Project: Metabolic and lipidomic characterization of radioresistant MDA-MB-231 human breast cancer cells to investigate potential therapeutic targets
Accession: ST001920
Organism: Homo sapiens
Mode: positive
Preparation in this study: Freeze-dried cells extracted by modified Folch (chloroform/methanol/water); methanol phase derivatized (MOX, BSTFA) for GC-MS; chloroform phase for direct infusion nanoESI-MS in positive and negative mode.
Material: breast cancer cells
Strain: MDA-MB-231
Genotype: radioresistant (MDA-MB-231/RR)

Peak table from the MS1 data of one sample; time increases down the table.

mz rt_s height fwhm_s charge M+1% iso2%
812.5 51 2.4e4 7 - - -
730.7 51 2.1e4 3 - - -
792.0 51 1.9e4 2 - - -
608.8 51 3.4e4 7 - - -
609.6 51 2.9e4 6 - - -
585.1 51 2.9e4 13 - - -
576.5 51 2.7e4 15 - - -
747.9 51 2.4e4 5 - - -
784.2 51 2.3e4 4 - - -
986.5 51 2.0e4 1 - - -
633.0 51 1.9e4 2 - - -
1156.2 51 1.9e4 4 - - -
748.6 51 1.8e4 3 - - -
986.4 51 2.8e4 7 - - -
810.6 51 2.8e4 6 1 71 -
592.1 51 2.4e4 2 - - -
821.5 51 1.8e4 4 - - -
744.4 51 3.0e4 3 - - -
808.5 51 2.7e4 5 - - -
835.1 51 2.2e4 7 - - -
704.6 51 2.1e4 6 - - -
766.5 51 2.0e4 1 - - -
590.4 51 1.8e4 3 - - -
595.2 52 3.5e4 2 - - -
789.8 52 2.8e4 4 - - -
1168.3 52 2.3e4 7 1 83 -
825.8 52 2.1e4 2 - - -
1038.0 52 2.0e4 2 - - -
1040.7 52 2.0e4 3 - - -
1044.0 52 2.0e4 5 - - -
794.6 52 1.8e4 2 - - -
733.5 52 3.4e4 7 - - -
578.8 52 3.2e4 11 - - -
776.0 52 2.5e4 19 - - -
895.1 52 2.4e4 4 - - -
531.7 52 2.2e4 3 - - -
731.8 52 1.8e4 1 - - -
596.0 52 2.6e4 6 1 54 -
579.3 52 2.6e4 8 - - -
824.1 52 2.3e4 9 - - -
824.0 52 2.1e4 1 - - -
624.2 52 2.0e4 6 - - -
693.2 52 1.8e4 5 - - -
815.4 52 3.0e4 6 - - -
799.3 52 2.9e4 7 - - -
613.0 52 2.7e4 12 1 55 -
780.6 52 1.9e4 5 - - -
795.9 52 2.4e4 6 - - -
777.1 52 2.3e4 11 - - -
624.4 52 2.2e4 3 - - -
813.7 52 2.2e4 3 - - -
1026.5 52 2.1e4 4 1 88 -
1034.1 52 1.9e4 4 - - -
640.2 52 1.8e4 6 - - -
895.4 52 2.7e4 2 - - -
894.2 52 1.9e4 1 - - -
607.5 52 1.8e4 9 - - -
824.8 52 1.8e4 1 - - -
1035.0 52 3.2e4 3 - - -
576.1 52 2.7e4 4 - - -
896.0 52 2.6e4 7 - - -
1128.8 52 2.6e4 1 - - -
703.5 52 2.3e4 5 - - -
719.5 52 1.9e4 9 - - -
815.1 53 3.0e4 3 - - -
834.6 53 2.8e4 8 - - -
626.2 53 2.3e4 11 - - -
744.5 53 2.3e4 6 - - -
631.3 53 2.2e4 1 - - -
772.7 53 2.0e4 5 - - -
642.0 53 1.9e4 4 - - -
797.5 53 1.9e4 2 - - -
782.6 53 3.4e4 5 - - -
706.5 53 3.3e4 4 - - -
612.8 53 2.7e4 6 - - -
610.4 53 2.6e4 4 - - -
686.0 53 2.3e4 8 - - -
598.9 53 1.9e4 9 - - -
805.8 53 1.9e4 3 - - -
1072.4 53 1.8e4 2 - - -
592.7 53 3.3e4 6 - - -
508.9 53 2.3e4 1 - - -
669.1 53 2.1e4 4 1 46 -
805.4 53 2.1e4 2 - - -
735.6 53 2.0e4 5 - - -
830.3 53 1.8e4 3 - - -
759.5 53 3.3e4 10 - - -
577.8 53 2.5e4 7 - - -
1168.6 53 2.0e4 2 - - -
836.3 53 2.0e4 4 - - -
1041.7 53 1.8e4 2 - - -
1013.9 53 3.5e4 2 - - -
805.0 53 2.4e4 2 - - -
824.7 53 2.4e4 1 - - -
797.5 53 2.3e4 4 1 81 -
1058.5 53 1.9e4 2 - - -
766.4 53 2.4e4 4 - - -
1043.0 53 2.0e4 3 - - -
791.3 53 1.9e4 2 - - -
768.5 53 2.8e4 2 - - -
832.9 53 2.6e4 8 - - -
796.7 53 2.4e4 2 - - -
758.0 53 2.4e4 3 - - -
623.1 53 2.0e4 7 - - -
703.2 53 2.0e4 2 - - -
562.8 53 2.0e4 2 - - -
1037.8 53 2.0e4 2 - - -
1056.6 53 1.8e4 5 - - -
820.0 54 3.3e4 8 - - -
825.0 54 2.0e4 5 - - -
774.7 54 2.8e4 10 - - -
805.3 54 2.7e4 3 - - -
810.5 54 2.5e4 3 - - -
522.2 54 2.0e4 5 - - -
1169.3 54 1.8e4 5 - - -
822.5 54 2.1e4 4 - - -
748.3 54 2.2e4 7 - - -
1045.3 54 2.0e4 1 - - -
772.4 54 1.9e4 4 - - -
805.1 54 3.1e4 9 - - -
590.8 54 2.5e4 1 - - -
808.4 54 2.4e4 2 - - -
680.1 54 2.2e4 2 - - -
684.1 54 2.2e4 5 - - -
903.8 54 2.1e4 3 - - -
733.1 54 2.1e4 2 - - -
832.1 54 2.1e4 4 - - -
719.8 54 1.9e4 3 - - -
1026.0 54 1.8e4 2 - - -
733.5 54 3.5e4 7 - - -
611.1 54 3.2e4 7 - - -
808.9 54 2.5e4 1 - - -
706.6 54 2.5e4 10 - - -
822.9 54 2.2e4 10 - - -
610.3 54 3.5e4 5 - - -
734.5 54 3.4e4 5 1 58 -
593.4 54 2.7e4 3 - - -
1037.0 54 2.4e4 5 - - -
814.4 54 2.1e4 10 - - -
1042.5 54 1.8e4 7 - - -
818.1 54 3.3e4 8 - - -
625.2 54 2.5e4 3 - - -
684.2 54 2.0e4 1 - - -
609.1 55 3.3e4 7 - - -
768.4 55 3.1e4 1 - - -
985.2 55 3.1e4 4 - - -
895.7 55 2.4e4 4 - - -
612.5 55 2.4e4 2 - - -
1039.7 55 2.1e4 7 - - -
812.6 55 2.0e4 8 - - -
778.0 55 2.0e4 3 1 75 -
835.3 55 1.9e4 6 - - -
1072.3 55 1.8e4 1 - - -
608.6 55 3.1e4 8 - - -
733.4 55 2.6e4 1 - - -
834.5 55 2.5e4 9 1 73 -
718.5 55 2.5e4 12 - - -
776.1 55 2.3e4 8 - - -
1055.8 55 2.1e4 5 - - -
792.5 55 2.0e4 5 - - -
812.3 55 1.9e4 8 - - -
768.4 55 3.3e4 4 1 48 -
796.3 55 2.5e4 10 - - -
612.2 55 2.3e4 9 - - -
579.4 55 2.2e4 5 - - -
747.3 55 2.1e4 7 - - -
607.2 55 2.1e4 3 - - -
778.3 55 1.9e4 5 - - -
808.6 55 3.1e4 9 1 56 -
895.7 55 2.6e4 7 - - -
504.6 55 2.4e4 7 - - -
562.8 55 2.4e4 2 - - -
735.5 55 2.0e4 6 - - -
795.4 55 1.9e4 2 - - -
583.0 55 2.0e4 1 - - -
1040.1 55 1.9e4 4 - - -
750.3 55 1.9e4 11 1 73 -
611.0 55 3.6e4 13 - - -
504.5 55 2.2e4 8 - - -
896.3 55 2.2e4 6 - - -
817.1 55 3.1e4 4 - - -
832.3 55 2.4e4 4 - - -
640.6 55 2.3e4 2 - - -
784.2 55 2.2e4 2 - - -
591.2 55 1.9e4 6 - - -
794.4 55 1.9e4 10 - - -
640.3 55 1.9e4 3 - - -
747.5 55 2.4e4 8 - - -
783.5 55 2.3e4 8 - - -
630.9 55 2.0e4 2 - - -
984.7 55 1.9e4 2 - - -
592.9 56 3.5e4 11 - - -
592.2 56 2.7e4 6 - - -
531.8 56 2.4e4 3 - - -
608.0 56 2.4e4 9 - - -
734.9 56 2.2e4 1 - - -
627.2 56 2.2e4 6 - - -
1042.8 56 2.1e4 1 - - -
758.2 56 3.4e4 5 - - -
985.3 56 2.7e4 11 - - -
